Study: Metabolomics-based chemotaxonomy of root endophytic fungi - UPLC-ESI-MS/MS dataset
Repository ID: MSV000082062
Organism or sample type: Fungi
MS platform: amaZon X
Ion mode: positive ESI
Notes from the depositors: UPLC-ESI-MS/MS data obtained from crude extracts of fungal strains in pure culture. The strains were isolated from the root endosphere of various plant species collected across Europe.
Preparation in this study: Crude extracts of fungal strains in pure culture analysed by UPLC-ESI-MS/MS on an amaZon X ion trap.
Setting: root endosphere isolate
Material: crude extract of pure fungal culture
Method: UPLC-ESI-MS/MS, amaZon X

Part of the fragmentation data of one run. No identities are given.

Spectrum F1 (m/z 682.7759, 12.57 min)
strong (>30%): 210.1262 228.1563
medium (5-30%): 211.1255 455.2267 473.1990 555.2668 556.2892
weak (<5%): 229.1493 654.2687

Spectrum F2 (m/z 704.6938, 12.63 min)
strong (>30%): 350.1767 577.2627 578.2764
medium (5-30%): 232.1618 351.1710 368.2205 477.2460 478.2644 579.2340

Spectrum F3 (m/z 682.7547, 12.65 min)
strong (>30%): 210.1651
medium (5-30%): 200.1477 211.1261 228.1558 229.1656 455.2518 555.2448 556.1960

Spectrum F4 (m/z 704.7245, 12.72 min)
strong (>30%): 350.2083 577.2604 578.2800
medium (5-30%): 232.1140 351.1682 368.1727 477.2296 478.2232 579.2424

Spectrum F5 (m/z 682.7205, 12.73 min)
strong (>30%): 210.1354 228.1316
medium (5-30%): 211.1418 229.1825 455.2639 456.2610 555.2789 556.2646 654.3087
weak (<5%): 200.1483 473.1186

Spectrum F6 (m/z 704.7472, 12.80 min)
strong (>30%): 350.1803 577.2842 578.2477
medium (5-30%): 232.1993 351.1973 368.1892 477.2438 478.2193 579.2234

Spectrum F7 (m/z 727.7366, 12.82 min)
strong (>30%): 682.3582 683.3077
medium (5-30%): 210.1363 228.1466 684.3220

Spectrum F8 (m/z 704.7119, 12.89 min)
strong (>30%): 350.1750 577.2634 578.2520
medium (5-30%): 232.1202 351.2021 368.1839 477.2519 478.2483 579.2281
weak (<5%): 352.1723 369.1910

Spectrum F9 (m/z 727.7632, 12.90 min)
strong (>30%): 682.3664 683.3248
medium (5-30%): 210.1367 228.1616 684.3035
weak (<5%): 455.2749

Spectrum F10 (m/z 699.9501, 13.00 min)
strong (>30%): 682.3573 683.2896
medium (5-30%): 654.3616 655.3298
weak (<5%): 684.3253

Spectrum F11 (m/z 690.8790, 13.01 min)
strong (>30%): 350.1457 563.2645 564.2266 577.2360
medium (5-30%): 218.1299 232.1028 233.0024 336.1197 337.1575 351.1650 352.1323 368.1688 463.2274 464.2419 477.2170 478.2778 479.2756 565.2876 578.1863 579.2054 682.3776 683.3716
weak (<5%): 354.1634 645.4550

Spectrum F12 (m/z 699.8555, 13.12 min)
strong (>30%): 654.3167 682.3452 683.3319
medium (5-30%): 655.3271 684.3594
weak (<5%): 210.1428
